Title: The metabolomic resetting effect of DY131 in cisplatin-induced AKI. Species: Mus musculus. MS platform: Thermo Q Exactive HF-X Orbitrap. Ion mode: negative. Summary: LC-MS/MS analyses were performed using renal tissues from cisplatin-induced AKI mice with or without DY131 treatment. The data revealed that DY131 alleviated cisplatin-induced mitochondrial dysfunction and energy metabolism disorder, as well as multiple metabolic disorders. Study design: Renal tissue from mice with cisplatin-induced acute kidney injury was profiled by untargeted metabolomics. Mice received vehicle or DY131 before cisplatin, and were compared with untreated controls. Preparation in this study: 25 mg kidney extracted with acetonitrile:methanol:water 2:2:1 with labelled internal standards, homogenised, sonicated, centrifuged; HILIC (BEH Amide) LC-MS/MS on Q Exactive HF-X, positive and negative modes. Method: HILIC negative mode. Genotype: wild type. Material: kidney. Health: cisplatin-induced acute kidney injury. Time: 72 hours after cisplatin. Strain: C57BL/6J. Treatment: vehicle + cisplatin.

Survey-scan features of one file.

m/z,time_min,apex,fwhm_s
299.071,2.21,4.8e4,9
511.303,2.21,4.5e4,7
326.187,2.21,3.9e4,7
469.099,2.21,3.4e4,12
93.972,2.23,2.2e5,16
306.065,2.24,6.9e4,13
80.964,2.26,1.4e5,22
124.970,2.29,1.0e5,10
485.112,2.29,6.6e4,8
238.075,2.29,5.6e4,13
293.051,2.29,4.6e4,13
698.512,2.29,4.2e4,32
188.019,2.31,2.4e5,22
279.035,2.31,1.5e5,12
802.595,2.31,1.1e5,15
153.472,2.31,6.6e4,5
254.176,2.31,5.5e4,19
700.527,2.32,5.5e4,34
322.114,2.34,5.2e4,14
169.011,2.34,3.8e4,14
83.024,2.35,1.3e5,41
741.526,2.35,1.2e5,41
743.543,2.35,8.5e4,13
265.056,2.35,8.3e4,14
215.001,2.35,6.8e4,17
206.154,2.35,6.2e4,19
208.985,2.35,4.9e4,7
381.078,2.35,4.7e4,31
249.153,2.35,3.1e4,10
845.610,2.37,2.3e5,39
191.979,2.37,9.4e4,12
312.171,2.37,5.8e4,23
125.034,2.38,9.1e4,10
112.050,2.40,2.1e5,9
742.538,2.40,1.9e5,25
804.612,2.40,8.2e4,12
930.570,2.40,5.3e4,18
820.601,2.41,9.2e4,11
870.622,2.41,4.0e4,12
72.008,2.41,3.3e4,37
130.013,2.43,1.4e5,38
118.013,2.43,6.2e4,37
468.859,2.43,2.7e4,7
202.090,2.44,5.9e4,5
470.855,2.44,4.0e4,13
90.985,2.44,2.5e4,5
158.910,2.44,2.2e4,12
790.561,2.46,1.2e5,16
364.052,2.46,8.3e4,17
143.107,2.46,8.0e4,15
144.001,2.46,7.2e4,5
265.086,2.46,5.6e4,5
511.303,2.46,5.4e4,15
472.852,2.46,4.7e4,12
193.008,2.46,3.6e4,6
235.973,2.46,3.0e4,13
934.595,2.46,2.7e4,6
253.031,2.47,9.5e4,23
156.000,2.47,8.0e4,34
224.059,2.47,5.2e4,9
476.278,2.47,4.4e4,23
180.029,2.47,3.9e4,11
182.012,2.49,1.4e5,8
236.105,2.49,3.7e4,19
298.156,2.49,2.5e4,7
136.942,2.50,1.4e5,18
714.506,2.50,1.4e5,22
131.994,2.50,1.0e5,7
716.521,2.50,5.7e4,14
248.079,2.50,3.2e4,6
93.008,2.50,3.2e4,9
88.003,2.52,2.2e5,33
97.039,2.52,1.0e5,9
213.016,2.52,4.8e4,14
160.024,2.52,4.4e4,18
262.056,2.52,3.7e4,5
324.077,2.52,2.9e4,6
270.977,2.52,2.1e4,6
226.012,2.53,1.9e5,38
254.014,2.53,1.3e5,15
256.191,2.53,8.7e4,7
276.036,2.53,8.0e4,17
169.016,2.53,7.4e4,6
202.071,2.55,1.9e5,6
187.096,2.55,1.9e5,18
228.009,2.55,6.8e4,33
218.085,2.55,5.5e4,4
760.490,2.55,5.0e4,10
236.004,2.55,4.8e4,14
326.187,2.55,3.4e4,9
468.103,2.55,2.9e4,6
257.078,2.56,2.7e5,6
226.996,2.56,2.2e5,16
226.144,2.56,1.2e5,15
251.078,2.56,8.0e4,6
228.992,2.56,7.9e4,14
139.937,2.56,7.7e4,8
144.029,2.56,6.3e4,5
94.029,2.56,6.2e4,9
737.475,2.56,5.9e4,8
